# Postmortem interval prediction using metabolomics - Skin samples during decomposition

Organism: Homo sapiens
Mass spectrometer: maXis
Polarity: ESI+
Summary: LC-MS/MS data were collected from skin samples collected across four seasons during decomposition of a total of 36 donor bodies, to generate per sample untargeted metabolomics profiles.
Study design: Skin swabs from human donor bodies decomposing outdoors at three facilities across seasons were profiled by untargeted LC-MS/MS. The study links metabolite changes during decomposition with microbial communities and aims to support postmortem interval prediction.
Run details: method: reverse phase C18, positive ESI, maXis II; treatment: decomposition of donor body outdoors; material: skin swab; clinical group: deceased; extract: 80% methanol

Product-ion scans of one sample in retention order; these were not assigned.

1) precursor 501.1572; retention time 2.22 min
# Large, > 15 %
179.1067; 191.0342; 241.1110; 261.1072; 466.0993; 501.1517
# Small, ≤ 15 %
160.9842; 208.9725; 213.7621; 235.1393; 252.3052; 276.8369; 283.1566; 295.0869; 328.1032; 348.2311; 411.9467

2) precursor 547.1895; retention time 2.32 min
# Large, > 15 %
203.1384; 233.0756; 337.0512; 337.1035; 338.1143
# Small, ≤ 15 %
164.9548; 172.1068; 203.1161; 215.0291; 219.0500; 223.0652; 235.1144; 242.1444; 296.1209; 297.1064; 316.1135; 339.0685; 339.1197; 360.2606; 373.1461; 405.0578; 419.1869; 431.1039; 531.1288; 539.8839

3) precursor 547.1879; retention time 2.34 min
# Large, > 15 %
233.0816; 337.1023
# Small, ≤ 15 %
97.0696; 115.0738; 203.0899; 203.1198; 207.0877; 234.0818; 241.1551; 290.0959; 297.0236; 309.0783; 321.0866; 335.0441; 337.0444; 338.0684; 338.1233; 343.0584; 365.0392; 366.1292; 401.2033; 499.3119; 530.1509; 544.1961

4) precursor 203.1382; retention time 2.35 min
# Large, > 15 %
99.0364; 124.0977; 142.1190; 158.0137

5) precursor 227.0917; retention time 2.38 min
# Large, > 15 %
95.0458; 121.0933; 127.1219; 143.9609; 150.1503; 151.0675; 154.0959; 155.0682; 167.0657; 181.0487; 182.1321; 186.9954; 209.1571; 211.1301; 212.7810
# Small, ≤ 15 %
111.0726; 195.0925

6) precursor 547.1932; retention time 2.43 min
# Large, > 15 %
233.0671; 337.1091; 338.1059; 365.1286
# Small, ≤ 15 %
115.9440; 163.0698; 188.0539; 192.9797; 195.1227; 205.0009; 227.1643; 235.0604; 251.1255; 261.1104; 273.0814; 307.1161; 321.1303; 325.1638; 336.9765; 337.0132; 339.0992; 344.1525; 379.0453; 387.1481; 403.2014; 411.1233; 473.1130; 545.0942

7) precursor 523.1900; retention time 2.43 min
# Large, > 15 %
337.0521; 337.1036; 338.1086; 480.4962
# Small, ≤ 15 %
123.0478; 167.0377; 179.0595; 188.1109; 194.1289; 209.0566; 243.9610; 251.1040; 265.1082; 268.9341; 277.0837; 283.1158; 284.1474; 299.9758; 301.0736; 307.1060; 313.0761; 323.0059; 329.0817; 339.1042; 340.8899; 358.9770; 391.1873; 481.2736

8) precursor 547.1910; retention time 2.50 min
# Large, > 15 %
337.1025; 338.1034
# Small, ≤ 15 %
207.0629; 227.0553; 233.0495; 233.0771; 234.0551; 234.0741; 252.1352; 265.1466; 267.1213; 267.1685; 284.0678; 287.0842; 337.0294; 339.1015; 352.0620; 379.1088; 387.1568; 395.0747; 407.0802; 417.1020; 443.1491; 453.9199; 510.0258; 511.2513; 526.2805; 545.2454

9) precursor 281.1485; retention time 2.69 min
# Large, > 15 %
121.0205; 186.0759; 207.1020; 263.1382; 265.1518; 281.1451
# Small, ≤ 15 %
139.0556; 139.1031; 153.0699; 163.0549; 186.0072; 241.1440; 247.1273; 254.1756; 262.2198; 263.2463; 278.9756

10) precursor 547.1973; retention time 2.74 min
# Large, > 15 %
337.1046
# Small, ≤ 15 %
120.0860; 161.0929; 163.0722; 176.0295; 219.0257; 233.0753; 235.0826; 238.9537; 253.0547; 292.0870; 295.1554; 304.0422; 307.0850; 310.0207; 319.0909; 326.1574; 335.1959; 337.0149; 337.1629; 337.6783; 338.1080; 339.0326; 387.2023; 415.1408; 531.1959; 531.2365; 544.2271

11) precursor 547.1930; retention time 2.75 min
# Large, > 15 %
337.1024
# Small, ≤ 15 %
135.8975; 160.9851; 233.0734; 233.1407; 234.0738; 249.0576; 265.1036; 283.1382; 291.0506; 293.1430; 307.0376; 307.1533; 309.1284; 338.0514; 338.1038; 339.0826; 339.9575; 365.1315; 377.0672; 417.0926; 441.1280; 449.2985; 450.1849; 475.9843; 495.2603; 526.2354; 544.2651

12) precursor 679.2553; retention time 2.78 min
# Large, > 15 %
337.1073; 365.1357; 366.1374
# Small, ≤ 15 %
139.0229; 163.0878; 181.0442; 219.0988; 236.9873; 243.0845; 283.1383; 323.1379; 335.1417; 337.0059; 338.1212; 339.1336; 339.3322; 365.9453; 366.0497; 367.1178; 367.1429; 369.1423; 370.0093; 375.1396; 419.1304; 565.1906; 677.1955

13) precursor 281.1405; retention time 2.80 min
# Large, > 15 %
263.1421; 264.1356; 281.1413
# Small, ≤ 15 %
97.0687; 99.0811; 105.0294; 107.0620; 109.0694; 115.0760; 121.0241; 121.0379; 126.1351; 149.1075; 155.9900; 163.1020; 181.0875; 201.8709; 215.1364; 225.1087; 233.2010; 237.1519; 245.1027; 247.2396; 261.1394; 263.2249; 264.0878; 270.2827; 276.9969

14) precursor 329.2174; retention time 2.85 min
# Large, > 15 %
109.0701; 109.1032; 121.0456; 139.0968; 151.0778; 155.1046; 156.0972; 156.1131; 158.0862; 172.1313; 173.0878; 175.1268; 176.1506; 183.0590; 191.0635; 191.0999; 208.1568; 225.0779; 225.1476; 237.0957; 251.1691; 271.1677; 285.0562; 292.1952; 295.1293; 309.1627; 311.1973; 327.1712

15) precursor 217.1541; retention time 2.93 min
# Large, > 15 %
95.0452; 110.0566; 130.0769; 132.9624; 142.0479; 155.0579; 160.9698; 175.0749; 189.0560; 196.9792; 199.0918; 201.1064

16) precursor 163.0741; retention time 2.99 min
# Large, > 15 %
105.0322; 139.9793; 163.0708
# Small, ≤ 15 %
128.1214

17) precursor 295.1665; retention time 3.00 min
# Large, > 15 %
295.1666
# Small, ≤ 15 %
75.0045; 89.0808; 93.0688; 133.0968; 139.0500; 140.0385; 147.0452; 151.1020; 154.0935; 157.0460; 165.0945; 171.0114; 181.1297; 183.0544; 211.1273; 215.0202; 221.1228; 248.9597; 250.1423; 259.1609; 275.1529; 277.1566; 277.1801; 278.1238; 278.2133; 279.1349; 293.1318

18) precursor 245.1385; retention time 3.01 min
# Large, > 15 %
125.0992; 189.1114; 208.1353; 227.1264; 245.1347
# Small, ≤ 15 %
97.0461; 97.0986; 123.0849; 124.0535; 145.0744; 168.0183; 172.1067; 182.1211; 190.0796; 196.9827; 197.8270; 198.8767; 209.1521; 211.8700; 215.0223; 226.1335; 226.1807; 227.0873; 227.1593; 228.1048; 228.1244

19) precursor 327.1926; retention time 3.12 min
# Large, > 15 %
327.1943
# Small, ≤ 15 %
125.0896; 135.0787; 143.1094; 155.1165; 157.0882; 163.1153; 181.1218; 195.1205; 209.1001; 209.1114; 211.0764; 224.1283; 225.1542; 237.1037; 245.0650; 254.1122; 266.1126; 285.0538; 287.2093; 291.0776; 292.1991; 305.1019; 309.1533; 309.1782; 309.2020; 312.2174; 325.1699

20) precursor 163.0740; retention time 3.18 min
# Large, > 15 %
93.0716; 99.0812; 104.9960; 105.0304
# Small, ≤ 15 %
143.1513

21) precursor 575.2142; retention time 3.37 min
# Large, > 15 %
365.1359; 366.1394
# Small, ≤ 15 %
90.0548; 144.1153; 163.0963; 181.0403; 233.0775; 261.1110; 267.1012; 337.1062; 359.1123; 363.1881; 365.1962; 367.1395; 367.2180; 369.1181; 381.0417; 388.0700; 445.1870; 573.1118

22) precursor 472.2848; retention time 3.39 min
# Large, > 15 %
89.0606; 133.0862; 177.1173; 233.0759; 261.1094
# Small, ≤ 15 %
80.0525; 91.0474; 107.0736; 146.0671; 153.0874; 159.8105; 178.1194; 180.9809; 190.1268; 213.9879; 221.1326; 222.1448; 234.0749; 243.1273; 259.0961; 263.1192; 265.1371; 268.1856; 281.1115; 284.2007; 307.0707; 327.1799; 399.2730

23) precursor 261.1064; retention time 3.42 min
# Large, > 15 %
207.1328; 261.1075
# Small, ≤ 15 %
111.0565; 124.0349; 153.0944; 175.1454; 209.1374; 225.1423; 242.1695; 256.7827; 258.1266

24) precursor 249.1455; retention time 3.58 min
# Large, > 15 %
184.1232; 203.0876; 209.9665; 215.9972; 219.0971; 233.1411; 249.1430
# Small, ≤ 15 %
139.1759; 140.9034; 145.1024; 203.8907; 205.1073; 210.0419; 212.9626

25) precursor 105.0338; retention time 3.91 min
# Large, > 15 %
105.0322
# Small, ≤ 15 %
93.5192

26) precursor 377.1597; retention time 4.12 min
# Large, > 15 %
258.0994; 295.0848
# Small, ≤ 15 %
105.0342; 160.9869; 178.9985; 191.0564; 197.0108; 197.0825; 215.0221; 259.1053; 260.0909; 277.0768; 313.0905

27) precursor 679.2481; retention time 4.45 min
# Large, > 15 %
337.1008; 365.1350; 366.1385
# Small, ≤ 15 %
133.0261; 135.0402; 197.1381; 201.0972; 243.1046; 335.0876; 337.0193; 338.0993; 351.2075; 363.1713; 363.2200; 365.1872; 366.0923; 367.1338; 387.2231; 391.0962; 563.2352; 676.3726; 677.3115; 677.3376

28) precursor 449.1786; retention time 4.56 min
# Large, > 15 %
449.1775
# Small, ≤ 15 %
93.0738; 105.0357; 122.0295; 171.0807; 189.1155; 191.1117; 193.0880; 193.1246; 205.0906; 227.1016; 227.1332; 229.0735; 233.1191; 239.1395; 241.1366; 245.1370; 263.1205; 282.1290; 295.1074; 321.1037; 327.1471; 429.2433; 430.2481; 433.2500; 447.1855; 447.2246; 447.2635

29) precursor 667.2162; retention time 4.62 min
# Large, > 15 %
337.1022; 353.1009; 354.1052
# Small, ≤ 15 %
319.1971; 335.1721; 337.0167; 338.1165; 351.2212; 352.2184; 355.0930; 469.0284; 665.3876

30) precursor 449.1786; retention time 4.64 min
# Large, > 15 %
121.1001; 139.1207; 149.0483; 159.1115; 163.0768; 169.0865; 189.1204; 191.1128; 203.1432; 233.0846; 237.0811; 245.1344; 248.0947; 248.1300; 268.1558; 281.1004; 287.0683; 303.1405; 305.0892; 316.0411; 319.1948; 323.0804; 354.1711; 414.2061; 433.2297; 447.1531; 447.2388; 449.1836

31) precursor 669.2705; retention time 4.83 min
# Large, > 15 %
549.2331; 609.2493; 669.2620
# Small, ≤ 15 %
99.0458; 137.0744; 161.1364; 180.1169; 204.1043; 227.1149; 227.1686; 239.1363; 245.1624; 263.1266; 298.1746; 309.1518; 336.1683; 353.2054; 367.2449; 407.2698; 421.2056; 421.2748; 424.2021; 429.1922; 432.2404; 437.2364; 489.2125; 617.3715; 655.3696

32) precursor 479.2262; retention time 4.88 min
# Large, > 15 %
233.0769; 269.1157; 269.1455; 477.2579
# Small, ≤ 15 %
95.0507; 109.1049; 133.0893; 163.0764; 165.0716; 177.0901; 187.0682; 189.1169; 204.1042; 226.1064; 233.0285; 234.0744; 245.1650; 251.2144; 255.0535; 270.1429; 287.2031; 289.1336; 319.1878; 378.2001; 381.6946; 443.2727; 476.1789; 477.3015

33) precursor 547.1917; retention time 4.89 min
# Large, > 15 %
233.0781; 337.1067; 338.1061
# Small, ≤ 15 %
95.0495; 155.1046; 179.0001; 194.1985; 214.9757; 245.1397; 261.0909; 261.1154; 293.1436; 307.1861; 337.1698; 339.1069; 353.2291; 359.2360; 365.1518; 385.2018; 393.2359; 407.0500; 506.2537; 527.3279; 530.1722; 532.3209; 544.2645; 545.3127; 545.3704

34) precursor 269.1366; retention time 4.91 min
# Large, > 15 %
269.1402
# Small, ≤ 15 %
111.0792; 119.0828; 120.9472; 154.0486; 159.0278; 184.9262; 209.8210; 211.0671; 211.1872; 229.0751; 231.2101; 233.1553; 242.1955; 251.1841; 252.1983; 267.1454

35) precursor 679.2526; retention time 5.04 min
# Large, > 15 %
337.0618; 337.1030; 365.1364; 366.1364
# Small, ≤ 15 %
169.0966; 172.1014; 217.1448; 225.0202; 228.1215; 255.1572; 275.1270; 283.1225; 325.1257; 335.1252; 335.2232; 337.2023; 337.8790; 338.0508; 338.1033; 352.1849; 359.1701; 365.0326; 366.0732; 366.2378; 370.1721; 379.0978; 417.2529; 663.3582

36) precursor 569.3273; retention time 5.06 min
# Large, > 15 %
105.0305; 116.0770; 125.0942; 139.0539; 149.0569; 177.0939; 180.0424; 181.0586; 197.1061; 210.0695; 228.1159; 228.2285; 245.1300; 253.1033; 270.0455; 275.1647; 295.1176; 315.1175; 323.0950; 333.1885; 337.1081; 387.2345; 409.2180; 506.2255; 551.4030; 555.3026; 567.3134; 569.3255

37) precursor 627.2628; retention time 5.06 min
# Large, > 15 %
99.0466; 209.0913; 227.1078; 285.2407; 337.1046; 391.1814; 439.1693; 595.4157; 611.3566; 625.1941; 625.3655; 627.2664
# Small, ≤ 15 %
189.0913; 229.1016; 252.1821; 261.1790; 266.1520; 276.2021; 277.2069; 327.1413; 345.1167; 354.1466; 369.2175; 442.2098; 457.1212; 507.3022; 529.2017; 613.3372

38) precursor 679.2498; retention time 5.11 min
# Large, > 15 %
337.1067; 365.1335; 366.1397
# Small, ≤ 15 %
131.9806; 157.0933; 197.1358; 265.1466; 291.1549; 335.2148; 338.1083; 363.7166; 365.0314; 366.0373; 366.1028

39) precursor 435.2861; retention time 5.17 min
# Large, > 15 %
121.0414; 417.2771; 435.2809
# Small, ≤ 15 %
101.0480; 109.0900; 120.0916; 130.0876; 134.0630; 171.1034; 199.1028; 219.0959; 227.0912; 261.0833; 262.2083; 300.1660; 328.0669; 328.9742; 333.1800; 352.1987; 359.1617; 375.1795; 389.1686; 393.1075; 399.2120; 418.1863; 418.2486; 418.2859; 433.2380

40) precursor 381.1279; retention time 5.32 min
# Large, > 15 %
381.1229
# Small, ≤ 15 %
95.0519; 103.8792; 131.9590; 149.0582; 165.0859; 168.0656; 169.0876; 174.1315; 178.1226; 185.0908; 197.0139; 211.1015; 227.1641; 234.0795; 250.0001; 269.2313; 281.0558; 289.2195; 293.1755; 321.1679; 323.0431; 331.1759; 345.1971; 362.2266; 378.9136; 379.1944; 379.2283

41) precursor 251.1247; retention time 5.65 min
# Large, > 15 %
121.0990; 138.0888; 171.0983; 181.1223; 189.1626; 191.0972; 193.1558; 196.0815; 197.0819; 217.0435; 233.1142; 235.1639; 251.1221
# Small, ≤ 15 %
109.1055

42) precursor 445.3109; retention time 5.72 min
# Large, > 15 %
97.0704; 132.1079; 137.0830; 149.0573; 160.9946; 166.0764; 169.1025; 201.1205; 229.1583; 233.0836; 233.1680; 237.2074; 249.0462; 251.1179; 253.1808; 259.0182; 259.1009; 272.9534; 278.1592; 281.2379; 329.2220; 333.2321; 353.1581; 357.2129; 381.2747; 393.3050; 428.3419; 443.2805

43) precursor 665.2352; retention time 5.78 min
# Large, > 15 %
337.1035; 351.1187; 352.1195; 663.4331
# Small, ≤ 15 %
107.0845; 239.1475; 338.0598; 338.1017; 339.1093; 348.1507; 349.2066; 353.0602; 395.1703; 423.0314; 663.2903; 663.3780

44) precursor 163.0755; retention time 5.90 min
# Large, > 15 %
105.0344; 163.0719
# Small, ≤ 15 %
106.0339

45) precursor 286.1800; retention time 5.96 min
# Large, > 15 %
93.0733; 100.8494; 163.0887; 163.1543; 187.1184; 213.1171; 269.1279

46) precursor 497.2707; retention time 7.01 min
# Large, > 15 %
85.0315; 95.0877; 99.0805; 172.0407; 177.1216; 261.1126; 283.1704; 325.2061; 339.1837; 439.3036; 457.3096; 473.3206; 479.4148; 495.3346; 497.2708
# Small, ≤ 15 %
197.2392; 221.1376; 235.0458; 239.0996; 247.2502; 273.1234; 285.1508; 287.1555; 311.0831; 415.3269; 477.3674; 479.3793; 482.3995

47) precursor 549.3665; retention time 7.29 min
# Large, > 15 %
337.0972; 546.4072; 547.4052; 549.3737
# Small, ≤ 15 %
95.0489; 95.0830; 97.0627; 117.0947; 140.0590; 173.1399; 208.0607; 233.0753; 243.0915; 243.1143; 281.2292; 287.2266; 289.2340; 301.1716; 337.2276; 338.1079; 347.1642; 365.1182; 419.1896; 439.2863; 453.2339; 488.3123; 546.2566; 547.3596

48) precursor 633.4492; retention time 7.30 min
# Large, > 15 %
141.0938; 151.1054; 158.1603; 163.0918; 195.1212; 233.0318; 251.0792; 251.1231; 257.0708; 261.1038; 279.0671; 287.1506; 293.1368; 300.1887; 316.1662; 317.2050; 337.1045; 347.0882; 348.0177; 423.2455; 425.2733; 489.2622; 518.3323; 630.3967; 631.3217; 631.3969; 631.4532; 633.4559

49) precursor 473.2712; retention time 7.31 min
# Large, > 15 %
231.0086; 287.0687; 315.1357; 455.3578; 471.3263
# Small, ≤ 15 %
109.1002; 148.1222; 157.1054; 161.0826; 169.0793; 191.1746; 194.9868; 203.0081; 212.9915; 219.1771; 227.1247; 233.0806; 259.0791; 261.1099; 281.2469; 343.1278; 351.2855; 371.1857; 371.2137; 437.3735; 439.3664; 471.2703; 473.2670

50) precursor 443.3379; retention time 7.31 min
# Large, > 15 %
109.1032; 125.0972; 147.0799; 162.1150; 177.0264; 179.0735; 215.0051; 218.1802; 233.0179; 242.1570; 249.1858; 259.0296; 264.1172; 316.0731; 385.3323; 389.1475; 389.1802; 390.0421; 398.3031; 399.3344; 423.3203; 424.3792; 426.3633; 427.3297; 427.3554; 427.4139; 441.3261; 441.3590

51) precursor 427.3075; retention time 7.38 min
# Large, > 15 %
427.3050
# Small, ≤ 15 %
112.0510; 125.1355; 150.1384; 163.1464; 179.1761; 187.1465; 207.1691; 227.0760; 232.2253; 234.1954; 259.1678; 287.1883; 289.2080; 295.0843; 299.1115; 300.2635; 313.2513; 325.2515; 365.1105; 367.3056; 369.1828; 381.3150; 391.3299; 407.3300; 410.3285; 411.3736; 425.3744
